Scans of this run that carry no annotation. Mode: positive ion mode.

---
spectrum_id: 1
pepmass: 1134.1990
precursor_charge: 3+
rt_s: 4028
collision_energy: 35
Mz: [1033.613, 1052.509, 1090.064, 1091.095, 1096.440, 1097.335, 1101.704, 1116.826, 1119.556, 1168.682, 1395.589, 1403.812, 1404.609, 1450.421, 1452.413, 1453.051, 1461.852, 1510.191, 1567.911, 1586.789, 1595.351, 1895.753, 1918.856, 1936.111, 1967.277, 1980.047, 1986.764, 1997.584]
int: [0.40, 0.29, 0.37, 0.36, 0.33, 0.27, 0.40, 0.60, 0.37, 0.44, 0.29, 0.41, 0.34, 0.30, 0.28, 0.38, 0.64, 0.27, 0.70, 0.30, 0.59, 0.83, 1.00, 0.35, 0.40, 0.31, 0.90, 0.40]

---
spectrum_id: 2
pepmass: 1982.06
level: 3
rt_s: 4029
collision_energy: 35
Mz: [1825.400, 1855.486, 1888.626, 1902.154, 1916.303, 1917.581, 1933.332, 1938.986, 1941.339, 1944.404, 1946.597, 1951.230, 1953.025, 1958.166, 1961.799, 1965.321, 1970.440, 1973.143, 1976.963, 1978.066]
int: [0.08, 0.05, 0.07, 0.08, 0.08, 0.23, 0.07, 0.10, 0.05, 1.00, 0.10, 0.09, 0.06, 0.30, 0.06, 0.17, 0.48, 0.23, 0.13, 0.48]

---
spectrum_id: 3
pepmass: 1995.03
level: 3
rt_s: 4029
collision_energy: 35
Mz: [1803.923, 1839.514, 1847.337, 1901.306, 1905.011, 1910.022, 1911.371, 1931.214, 1932.520, 1937.194, 1944.048, 1949.851, 1954.123, 1956.635, 1959.989, 1963.452, 1966.267, 1976.062, 1979.307]
int: [0.57, 0.05, 0.26, 0.14, 0.06, 0.05, 0.05, 0.08, 0.21, 0.05, 0.06, 0.10, 0.08, 0.06, 0.08, 1.00, 0.28, 0.21, 0.10]

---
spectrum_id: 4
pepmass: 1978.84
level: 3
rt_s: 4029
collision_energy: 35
Mz: [1794.571, 1824.441, 1871.654, 1873.181, 1877.488, 1886.414, 1893.412, 1904.315, 1919.443, 1922.751, 1925.376, 1928.821, 1932.155, 1934.627, 1936.751, 1944.984, 1947.172, 1949.289, 1950.872, 1952.083, 1954.896, 1958.469, 1959.270, 1960.778, 1963.641, 1965.393, 1974.998, 1976.908]
int: [0.35, 0.08, 0.37, 0.41, 0.15, 0.18, 1.00, 0.35, 0.34, 0.19, 0.10, 0.19, 0.11, 0.36, 0.11, 0.22, 0.27, 0.31, 0.10, 0.32, 0.17, 0.11, 0.11, 0.27, 0.10, 0.16, 0.14, 0.23]

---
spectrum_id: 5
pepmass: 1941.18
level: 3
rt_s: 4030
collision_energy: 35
Mz: [1742.753, 1798.000, 1805.306, 1820.823, 1823.799, 1832.208, 1848.192, 1850.433, 1865.223, 1884.999, 1896.397, 1905.844, 1909.824, 1913.600, 1917.846, 1920.496, 1927.770, 1937.402, 1938.414]
int: [0.05, 0.04, 0.05, 0.70, 0.10, 0.09, 0.14, 0.19, 0.12, 0.08, 0.14, 0.07, 0.09, 0.18, 1.00, 0.13, 0.08, 0.06, 0.04]

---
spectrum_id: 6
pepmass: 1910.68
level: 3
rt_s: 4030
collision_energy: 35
Mz: [1330.338, 1714.398, 1755.625, 1765.859, 1783.223, 1809.707, 1828.444, 1864.154, 1872.452, 1873.857, 1877.216, 1881.860, 1883.244, 1887.586, 1895.101, 1905.600, 1906.979]
int: [0.05, 0.12, 0.13, 0.49, 0.04, 0.07, 0.08, 0.14, 0.14, 0.25, 0.13, 1.00, 0.30, 0.08, 0.15, 0.11, 0.08]

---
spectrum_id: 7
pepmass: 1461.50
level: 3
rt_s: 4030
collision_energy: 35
Mz: [1105.165, 1327.857, 1394.715]
int: [1.00, 0.52, 0.44]

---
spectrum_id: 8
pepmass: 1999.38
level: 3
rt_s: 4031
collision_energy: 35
Mz: [1843.469, 1895.544, 1905.791, 1908.692, 1915.087, 1919.918, 1921.172, 1940.188, 1943.390, 1948.731, 1950.711, 1951.656, 1954.702, 1960.256, 1962.416, 1963.818, 1970.042, 1976.687, 1977.830, 1979.599, 1984.078, 1984.898, 1988.876, 1989.933, 1991.168, 1992.302, 1993.596]
int: [0.16, 0.07, 0.05, 0.10, 0.43, 0.83, 0.09, 1.00, 0.24, 0.11, 0.73, 0.16, 0.05, 0.41, 0.27, 0.22, 0.09, 0.37, 0.90, 0.20, 0.10, 0.06, 0.91, 0.70, 0.07, 0.28, 0.09]

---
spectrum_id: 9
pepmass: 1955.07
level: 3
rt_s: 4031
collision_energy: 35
Mz: [1833.397, 1834.013, 1847.805, 1856.874, 1864.333, 1892.483, 1903.250, 1910.241, 1928.578, 1929.208, 1931.958, 1934.969, 1937.719, 1939.645, 1941.670]
int: [0.07, 0.09, 0.11, 0.07, 0.17, 0.41, 0.05, 0.04, 0.25, 0.05, 1.00, 0.04, 0.25, 0.05, 0.07]

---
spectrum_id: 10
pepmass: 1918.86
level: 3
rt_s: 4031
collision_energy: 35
Mz: [1762.639, 1764.033, 1812.901, 1857.030, 1860.617, 1864.332, 1865.863, 1875.564, 1896.223, 1905.373, 1909.928, 1911.155, 1916.020]
int: [0.13, 1.00, 0.48, 0.08, 0.04, 0.05, 0.14, 0.16, 0.04, 0.06, 0.14, 0.11, 0.09]

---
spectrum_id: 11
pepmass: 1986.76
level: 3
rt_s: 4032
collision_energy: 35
Mz: [1755.142, 1788.927, 1870.044, 1871.033, 1871.854, 1885.022, 1894.779, 1908.756, 1923.955, 1925.560, 1928.979, 1935.077, 1948.210, 1949.760, 1953.474, 1956.451, 1959.632, 1962.232, 1967.195, 1967.858, 1972.329, 1982.258]
int: [0.06, 0.15, 0.18, 0.05, 0.06, 0.11, 0.08, 0.14, 0.04, 0.06, 0.49, 0.16, 1.00, 0.25, 0.37, 0.04, 0.22, 0.05, 0.07, 0.06, 0.55, 0.07]

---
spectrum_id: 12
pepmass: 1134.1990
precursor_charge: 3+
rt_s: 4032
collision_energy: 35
Mz: [976.081, 1090.256, 1096.376, 1101.354, 1110.648, 1113.273, 1115.943, 1116.659, 1119.368, 1232.096, 1394.807, 1403.729, 1452.354, 1461.011, 1510.062, 1567.290, 1586.115, 1594.998, 1871.033, 1910.407, 1947.677, 1956.103, 1962.206, 1964.057, 1970.687, 1984.692, 1994.235, 1997.988]
int: [0.40, 0.76, 0.44, 0.32, 0.40, 0.38, 0.31, 0.25, 0.49, 0.37, 0.53, 0.47, 0.34, 0.72, 0.37, 0.32, 0.24, 0.52, 0.37, 0.26, 0.27, 0.57, 0.73, 0.24, 0.29, 0.47, 1.00, 0.67]

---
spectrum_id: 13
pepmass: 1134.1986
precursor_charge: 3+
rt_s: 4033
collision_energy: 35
Mz: [856.368, 1033.445, 1095.145, 1095.846, 1109.705, 1110.612, 1113.714, 1116.308, 1118.781, 1167.954, 1174.655, 1200.782, 1232.115, 1394.487, 1450.190, 1452.096, 1461.035, 1509.774, 1567.321, 1594.958, 1937.832, 1947.117, 1948.879, 1958.056, 1970.065, 1974.131, 1980.807, 1989.054]
int: [0.26, 0.28, 0.30, 0.31, 0.31, 0.50, 0.27, 0.37, 0.24, 0.59, 0.24, 0.34, 0.42, 0.32, 0.32, 0.35, 0.60, 0.43, 0.33, 0.24, 0.42, 0.33, 0.48, 0.76, 0.41, 0.60, 1.00, 0.99]

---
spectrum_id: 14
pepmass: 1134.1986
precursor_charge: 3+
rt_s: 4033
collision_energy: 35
Mz: [1033.625, 1050.795, 1063.586, 1066.327, 1090.280, 1095.969, 1110.565, 1111.315, 1113.444, 1116.800, 1119.349, 1168.167, 1232.344, 1301.321, 1365.780, 1394.974, 1404.046, 1451.866, 1452.600, 1461.422, 1501.270, 1510.345, 1566.993, 1567.875, 1585.849, 1595.230, 1959.510, 1975.930]
int: [0.33, 0.27, 0.39, 0.30, 1.00, 0.27, 0.46, 0.28, 0.60, 0.48, 0.54, 0.35, 0.27, 0.26, 0.33, 0.36, 0.35, 0.39, 0.43, 0.80, 0.28, 0.57, 0.28, 0.59, 0.51, 0.48, 0.30, 0.74]

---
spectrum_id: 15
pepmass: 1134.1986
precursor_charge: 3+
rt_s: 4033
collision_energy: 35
Mz: [1910.672, 1929.756, 1944.617, 1954.919, 1956.958, 1957.984, 1961.417, 1962.849, 1968.848, 1976.586, 1978.715, 1991.095, 1994.040]
int: [0.30, 0.06, 0.08, 0.25, 0.08, 1.00, 0.05, 0.36, 0.05, 0.05, 0.16, 0.05, 0.07]

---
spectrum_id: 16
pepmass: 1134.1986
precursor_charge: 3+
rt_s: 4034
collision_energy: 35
Mz: [1034.154, 1063.454, 1084.549, 1090.499, 1091.215, 1096.061, 1097.093, 1101.830, 1111.214, 1113.455, 1116.859, 1119.168, 1404.108, 1452.564, 1453.283, 1461.488, 1462.166, 1510.458, 1567.857, 1586.776, 1595.528, 1904.082, 1918.130, 1925.039, 1938.831, 1978.891, 1997.582, 1999.330]
int: [0.47, 0.55, 0.48, 0.91, 0.46, 0.56, 0.66, 0.61, 0.49, 0.41, 0.70, 0.74, 0.83, 0.75, 0.65, 0.73, 0.76, 0.96, 0.96, 0.43, 0.67, 0.51, 1.00, 0.44, 0.71, 0.56, 0.73, 0.91]

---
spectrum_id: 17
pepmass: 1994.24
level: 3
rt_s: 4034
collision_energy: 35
Mz: [1843.688, 1878.846, 1881.663, 1945.225, 1964.061, 1975.936, 1977.408, 1984.381, 1987.590, 1992.295]
int: [0.06, 0.07, 0.05, 0.10, 0.07, 0.07, 1.00, 0.05, 0.05, 0.07]

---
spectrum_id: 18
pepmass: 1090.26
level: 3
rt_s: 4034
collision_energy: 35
Mz: [324.793, 617.233, 719.583, 732.171, 799.292, 909.571, 919.410, 966.709, 1013.213, 1045.459, 1056.920]
int: [0.36, 0.59, 0.33, 0.56, 0.21, 0.77, 0.16, 0.48, 0.93, 1.00, 0.99]

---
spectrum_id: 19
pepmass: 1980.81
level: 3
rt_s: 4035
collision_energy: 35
Mz: [1831.416, 1832.103, 1872.868, 1875.446, 1908.025, 1926.686, 1934.756, 1967.329, 1971.567]
int: [0.12, 0.04, 0.05, 0.07, 0.12, 0.08, 0.05, 1.00, 0.14]

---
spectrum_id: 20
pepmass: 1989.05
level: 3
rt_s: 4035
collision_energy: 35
Mz: [1803.658, 1826.227, 1897.980, 1911.126, 1923.402, 1949.074, 1958.152, 1961.239, 1966.990, 1970.784, 1981.016]
int: [0.04, 0.24, 0.05, 1.00, 0.08, 0.05, 0.15, 0.06, 0.34, 0.09, 0.14]

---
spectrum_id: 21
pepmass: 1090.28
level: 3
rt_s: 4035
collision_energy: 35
Mz: [772.896, 828.721, 870.301]
int: [0.56, 0.43, 1.00]

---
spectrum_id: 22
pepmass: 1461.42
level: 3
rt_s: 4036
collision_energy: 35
Mz: [696.753, 741.988, 872.509, 1114.579, 1115.365, 1241.124, 1305.055, 1353.496]
int: [0.36, 1.00, 0.54, 0.92, 0.99, 0.39, 0.55, 0.45]

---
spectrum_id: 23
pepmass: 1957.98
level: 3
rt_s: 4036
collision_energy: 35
Mz: [1710.742, 1792.638, 1819.332, 1831.834, 1852.307, 1862.773, 1888.719, 1892.532, 1894.358, 1898.927, 1900.981, 1913.606, 1916.742, 1928.406, 1932.009, 1940.573, 1948.234]
int: [0.05, 0.07, 0.05, 0.06, 0.11, 0.22, 0.17, 0.68, 0.63, 0.57, 0.21, 1.00, 0.45, 0.10, 0.94, 0.07, 0.06]

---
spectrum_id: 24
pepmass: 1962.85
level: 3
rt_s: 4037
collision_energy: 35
Mz: [1814.785, 1838.226, 1875.177, 1905.218, 1911.309, 1924.226, 1938.889, 1940.384, 1945.938, 1947.291, 1949.431, 1954.652, 1956.878]
int: [0.07, 0.13, 0.31, 0.10, 0.66, 0.07, 0.10, 1.00, 0.13, 0.13, 0.10, 0.06, 0.12]

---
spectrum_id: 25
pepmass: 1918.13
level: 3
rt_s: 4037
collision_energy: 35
Mz: [943.369, 1722.415, 1768.175, 1771.887, 1774.103, 1793.255, 1819.124, 1826.168, 1847.542, 1858.104, 1861.271, 1862.435, 1870.004, 1873.477, 1877.083, 1896.373, 1903.887, 1906.463, 1911.696, 1913.134, 1914.946]
int: [0.04, 0.04, 0.16, 0.08, 0.10, 0.09, 0.08, 0.29, 0.06, 0.10, 0.11, 1.00, 0.31, 0.24, 0.25, 0.13, 0.11, 0.05, 0.06, 0.08, 0.10]

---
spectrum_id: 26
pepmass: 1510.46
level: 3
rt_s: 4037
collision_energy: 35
Mz: [818.575, 891.096, 1403.443]
int: [0.20, 0.97, 1.00]

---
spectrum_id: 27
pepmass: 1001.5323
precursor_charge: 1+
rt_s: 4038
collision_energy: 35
Mz: [346.230, 430.482, 603.686, 609.601, 649.555, 659.249, 739.355, 778.779, 843.112, 873.360, 883.740, 886.797, 888.742, 900.806, 932.245, 957.624, 980.064, 984.030, 984.636]
int: [0.32, 0.27, 0.31, 0.35, 0.12, 0.43, 0.21, 0.61, 0.99, 0.46, 0.19, 0.19, 0.64, 0.27, 0.46, 0.99, 1.00, 0.68, 0.45]

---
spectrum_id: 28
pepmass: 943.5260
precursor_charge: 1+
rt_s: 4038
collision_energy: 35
Mz: [358.105, 383.826, 423.209, 441.472, 447.906, 556.448, 597.558, 617.033, 629.679, 686.576, 714.751, 730.827, 796.574, 797.283, 828.228, 841.517, 858.791, 864.742, 865.507, 876.320, 888.624, 899.431, 906.159, 911.534, 921.155, 925.507, 934.886, 936.577]
int: [0.29, 0.26, 0.25, 0.31, 0.29, 0.47, 0.35, 0.26, 0.35, 0.68, 1.00, 0.31, 0.33, 0.56, 0.86, 0.33, 0.35, 0.45, 0.28, 0.30, 0.39, 0.49, 0.86, 0.32, 0.29, 0.61, 0.35, 0.51]

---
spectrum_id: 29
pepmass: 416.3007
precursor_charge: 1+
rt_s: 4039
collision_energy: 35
Mz: [362.367, 380.353, 398.319]
int: [0.06, 0.60, 1.00]

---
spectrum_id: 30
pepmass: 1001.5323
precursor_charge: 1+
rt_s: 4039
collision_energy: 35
Mz: [424.332, 441.084, 544.150, 600.399, 719.720, 772.987, 798.542, 830.096, 871.502, 947.669]
int: [0.35, 0.70, 0.22, 0.34, 0.44, 0.40, 0.51, 0.39, 1.00, 0.68]

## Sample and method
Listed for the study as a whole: food metagenome, blank sample
Mass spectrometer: LTQ-FT (Thermo Fisher Scientific)
Sample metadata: organism: food metagenome; food: Natto
Study: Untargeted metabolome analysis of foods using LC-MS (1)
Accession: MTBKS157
